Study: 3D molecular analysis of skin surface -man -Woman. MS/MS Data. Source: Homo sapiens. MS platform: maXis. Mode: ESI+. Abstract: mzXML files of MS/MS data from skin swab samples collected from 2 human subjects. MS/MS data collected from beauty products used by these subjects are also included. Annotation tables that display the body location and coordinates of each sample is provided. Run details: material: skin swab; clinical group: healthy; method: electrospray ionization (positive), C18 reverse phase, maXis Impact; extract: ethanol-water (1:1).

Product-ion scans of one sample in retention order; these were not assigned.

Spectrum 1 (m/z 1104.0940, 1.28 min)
strong (>30%): 183.1002 184.1040 610.1985 943.9601 174.0555 182.0814 875.9474 943.9976 548.0258
medium (5-30%): 891.6334 545.9450 595.9069 679.4880 944.9889 1081.7894 974.2816 165.1141

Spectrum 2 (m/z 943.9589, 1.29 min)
strong (>30%): 659.3580 587.6706 229.8311 564.6535 872.7277 818.8610 707.0626 326.8377 538.9080 669.9284 707.6555 442.1465 640.9260 710.6821 940.9911 568.9609 638.4442 709.9553 785.8752 656.9326 603.3832
medium (5-30%): 677.7092 228.8666 707.5761 643.9175

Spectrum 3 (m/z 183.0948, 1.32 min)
strong (>30%): 141.9599 125.1137 159.9675 110.0754 108.0571 167.1092 142.9606 110.9417 135.1128 126.0885 109.1024 125.9880 155.0719 97.9676 181.0728 114.9969
medium (5-30%): 140.9657

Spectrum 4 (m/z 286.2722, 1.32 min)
strong (>30%): 180.0271 225.1121 257.0109 130.1004 155.1041 244.9944 107.0889 246.9141 284.1606 238.1209 220.2737

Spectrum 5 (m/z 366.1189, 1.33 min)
strong (>30%): 325.2167 195.0953 208.9842 292.7841 341.9411 182.0839 363.1735 253.1265 183.1005 323.2384 347.3024 347.1725 255.2907 339.2193 171.0877 189.1366 110.0713 338.0801
medium (5-30%): 333.2448 283.2219 343.1715

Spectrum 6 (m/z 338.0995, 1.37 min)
strong (>30%): 338.1046 106.9901 226.1137 204.9099 313.2049 231.8148 276.9001 164.9196 294.0968 181.0916 223.1752 263.1352 332.2900 335.2900
medium (5-30%): 310.1724 279.2300 262.2706 246.2640

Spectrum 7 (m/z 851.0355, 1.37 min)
strong (>30%): 807.9846 809.0162 757.4297 659.3987 758.7943
medium (5-30%): 550.1194 721.2053 789.0587 791.9742 810.0168 632.5828 746.7803 275.0946 480.2925 702.8348 632.0530 828.0793 755.5302 837.0787

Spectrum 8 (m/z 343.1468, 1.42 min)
strong (>30%): 105.0305 163.0762 162.9220 106.8523 183.0981 341.2352
medium (5-30%): 164.0799 233.0804 123.0763 305.0968 298.0321 303.0526 302.9036

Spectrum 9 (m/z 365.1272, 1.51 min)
strong (>30%): 284.0264 121.9746 172.1385 148.8354 159.0881 144.9134 209.8397 363.2077 200.0415

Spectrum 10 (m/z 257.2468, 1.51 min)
strong (>30%): 257.2465 237.2249 255.2876 139.1355
medium (5-30%): 237.2556 219.2116 255.2367 103.0738 186.9912 221.1105

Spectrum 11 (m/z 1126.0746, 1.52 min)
strong (>30%): 205.0986
medium (5-30%): 704.3130 922.0021 933.4656 944.0197 188.0660 917.5649 888.4263 940.3865 745.0245 1080.5452 1021.3754 206.0940 530.9578 922.9980 205.0438 864.9071 999.8121 1107.9407 844.8130 1009.6161 1034.9436 822.4872 211.0958
weak (<5%): 205.9397 944.9667

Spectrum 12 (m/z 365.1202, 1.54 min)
strong (>30%): 228.0722 262.0352 188.0678 189.0791 301.1563 247.1173 195.1036
medium (5-30%): 205.0922 206.0996 231.7359 363.1355

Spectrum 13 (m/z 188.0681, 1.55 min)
strong (>30%): 188.0709 146.0613 118.0737 102.0719 157.1035
medium (5-30%): 143.0767 119.0142 145.1051 165.0040 170.0869 97.9637 115.0545 130.1004 125.9879 186.2163 141.9480 116.9538 148.9471 112.9549 147.9698

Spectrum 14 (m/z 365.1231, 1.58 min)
strong (>30%): 233.0740 280.1353 314.2166 96.0894 282.8067 338.6586 285.1344 297.2076 315.1840 346.7980 277.3307 292.0659 205.1065 363.1772 331.7858
medium (5-30%): 199.0433 309.0026 326.6684 291.1040 133.9792 337.2718 87.0491

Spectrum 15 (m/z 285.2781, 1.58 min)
strong (>30%): 285.2764 268.2741 131.0032 163.1962 272.1577
medium (5-30%): 265.2541 183.1140 280.8286 241.2052 283.2319 226.0507 268.0427 134.9231

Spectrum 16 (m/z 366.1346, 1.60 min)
strong (>30%): 366.1372
medium (5-30%): 199.8331 289.8047 244.1041 146.0584 280.9052 125.0914 136.9932 189.0708 267.2741 152.1045 348.3861 229.1103 337.0378 183.0924 321.2125 327.3089

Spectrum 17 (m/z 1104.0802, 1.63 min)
strong (>30%): 183.0986 941.5034 979.1072 342.0367 943.9839 1014.4975
medium (5-30%): 188.0650 719.1645 861.9298 1104.0942 173.8322 307.1509 802.9058 195.0952 944.9632 902.4161 163.0284 720.8254 1014.4277 810.7756 1021.9347 891.2223
weak (<5%): 432.1835

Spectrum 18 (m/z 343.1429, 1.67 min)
strong (>30%): 163.0727 105.0287
medium (5-30%): 313.1906 213.1160 155.9256 283.1280 183.1058 327.0713 295.1830 327.1613 250.9997 201.1577 282.1275 307.0149 256.0894 164.0822 232.0662 328.2134 271.2521 240.0844 147.8657 285.2788 341.2665
weak (<5%): 163.1809

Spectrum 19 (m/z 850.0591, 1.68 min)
strong (>30%): 807.9949 850.0573 456.0098 568.5663 508.9288 501.1905 719.5701 679.0305 776.5674 413.2621
medium (5-30%): 781.0165 735.5308 656.9575 704.0538 731.9348 666.8558 389.0864 809.0022 810.0220 523.9407 701.6265 803.6221 847.1976 833.9771 285.3561 524.8979 553.0922 770.1688 813.6174 807.3560 809.5122 723.1464 722.3598 654.6587

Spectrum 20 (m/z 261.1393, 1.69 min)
strong (>30%): 212.9942 173.0485 235.0015

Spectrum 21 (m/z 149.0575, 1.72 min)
strong (>30%): 105.0325 110.0129 129.9621 130.9737 105.9633 149.0597

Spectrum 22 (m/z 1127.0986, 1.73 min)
strong (>30%): 205.0943 188.0742 921.9980 189.0984 156.8842 554.8777 183.0953 889.3229 609.0288 1040.8243 1079.9048 887.8634 943.9991 951.2339 146.0622
medium (5-30%): 206.1027 904.7087 689.3867 407.2679 922.9998 769.3691 1106.8817 470.8825 814.6918 612.9401 925.6866 939.4536 1054.1201 189.0656 951.2769 148.1007 596.4706

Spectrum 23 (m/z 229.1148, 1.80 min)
strong (>30%): 229.1159 183.1089 127.0785 121.1080 134.9418 143.0721
medium (5-30%): 210.1601 154.9408 157.9831 158.9578
weak (<5%): 199.9629

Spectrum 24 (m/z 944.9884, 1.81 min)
strong (>30%): 586.9280 941.5046 667.1548 703.2997 828.5267 489.2017 590.3373 675.6644 941.0099 713.6782 802.9971 802.5573 787.3438 460.1767 815.9423 478.1404
medium (5-30%): 785.1002

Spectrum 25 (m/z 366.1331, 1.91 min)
strong (>30%): 110.9731 343.1199 349.1409 126.0260 309.1391 335.2608 200.1203 283.0110 277.1518 344.1715 363.0294 209.0101 334.9657 362.6617
medium (5-30%): 315.8488

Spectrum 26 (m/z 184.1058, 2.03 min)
strong (>30%): 141.9627 101.9332 97.9689 159.9684 125.9857 102.9707 118.9425 114.9435 164.9425
medium (5-30%): 146.0175 141.9907 165.9922 121.1012 142.9552 143.1219 93.0967 132.9743 116.9538 156.1345 160.1769 82.8774 165.0934

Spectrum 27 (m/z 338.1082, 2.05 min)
strong (>30%): 274.0689 171.1320 319.2643 263.0078 212.9709 293.1759 229.0412 336.1944 225.1091 232.8219 303.1076 85.0092 308.6808 335.7493 269.1094 336.0850 334.1866
medium (5-30%): 160.0712

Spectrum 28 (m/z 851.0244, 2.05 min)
strong (>30%): 808.0093 253.7412 453.9849 746.6279 785.9531 673.6218 638.1272 135.0526 593.4310 808.9747 809.0290
medium (5-30%): 337.1001 617.0166 517.9037 672.9039 719.7734 592.5053 718.0016 785.0048 565.1926 429.9026

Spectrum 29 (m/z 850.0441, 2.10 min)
strong (>30%): 807.9982 850.0383 333.9721 825.9960 761.6372 694.6852 808.0809 809.0085
medium (5-30%): 782.8651 373.1526 703.0144 738.8550 769.2861 517.1297 739.2230 740.5928 739.4882 739.7480 741.6765 743.2058 812.8235 741.7307 762.9836

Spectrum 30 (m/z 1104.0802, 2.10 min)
strong (>30%): 183.1002 943.9926 860.4528 850.8347 1093.0057 1001.2037 958.5834 295.1183 184.1039 870.4655
medium (5-30%): 486.4012 181.0863 182.0867 921.3735 713.7097 994.9471 182.8583 817.9956 607.0017 182.1834 944.1015 922.0080 184.7932 944.7805 794.6149
weak (<5%): 406.3284 496.6563

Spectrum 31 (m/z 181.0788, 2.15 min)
strong (>30%): 141.9571 181.0757 159.9688 97.9685 140.9490 165.0576 124.0495 144.8965
medium (5-30%): 157.9953 149.0248

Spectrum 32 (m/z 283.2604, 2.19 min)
strong (>30%): 280.8423 281.2194 264.9401 243.2221 125.0938 249.1462 148.9813 171.0231 247.2366 109.0630 152.1047 263.2259 150.0205 243.0607 278.9975 245.0352 265.2480 245.0103

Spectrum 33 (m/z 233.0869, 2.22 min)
strong (>30%): 174.0529 209.0592 198.9930 195.1372 216.1372 145.9624

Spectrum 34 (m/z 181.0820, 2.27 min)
strong (>30%): 141.9546 159.9677 162.0565 97.9656
medium (5-30%): 112.9527 115.9894 165.0857 124.0496 90.9469

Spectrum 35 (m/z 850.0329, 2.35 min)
strong (>30%): 808.0007 317.9890 657.9890 247.9286 809.0151 365.1526 684.9828 359.9530 389.8645
medium (5-30%): 738.9308 563.9633 850.0453 795.9227 370.9758 776.0691 471.9627 788.2094 696.9639 804.8647 451.9814 753.7643 220.8059

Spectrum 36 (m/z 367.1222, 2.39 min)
strong (>30%): 365.1349
medium (5-30%): 364.8481 310.6878 364.9774 257.9786 164.9145 176.0013 202.8154 244.0917 242.3008 175.1310 140.0338
weak (<5%): 211.7672 259.9164

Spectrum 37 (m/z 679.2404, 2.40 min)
strong (>30%): 365.1328 629.5482 422.1054 366.1342 585.1301 613.3188
medium (5-30%): 337.1092 550.9738 319.8691 501.4491

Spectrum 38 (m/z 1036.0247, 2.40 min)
strong (>30%): 943.9611 944.0132 433.2061 825.1547 992.9133 735.2772
medium (5-30%): 561.2953 636.9560 923.0289 342.9023 691.9280 201.7962 415.1215 682.3697 975.9460 943.4465 144.0138

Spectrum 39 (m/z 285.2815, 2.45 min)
strong (>30%): 285.2778 252.1710 258.0233 191.1841 243.2311 283.1621 283.1180 121.0618 283.0946 265.1731 283.1526
medium (5-30%): 243.0604 247.2300 265.1439 240.1708 283.2888

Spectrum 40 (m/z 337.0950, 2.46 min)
strong (>30%): 320.3747 166.9578 234.1600 160.0610 329.0324 297.6812 248.9825 273.1173 277.1052 290.0284 171.0642 224.1097 184.1712 275.1308 118.9772 239.0338 263.0055 335.2169 217.0714 321.3192 269.0113 319.2748 291.1990 166.1846 278.0569
medium (5-30%): 151.0385
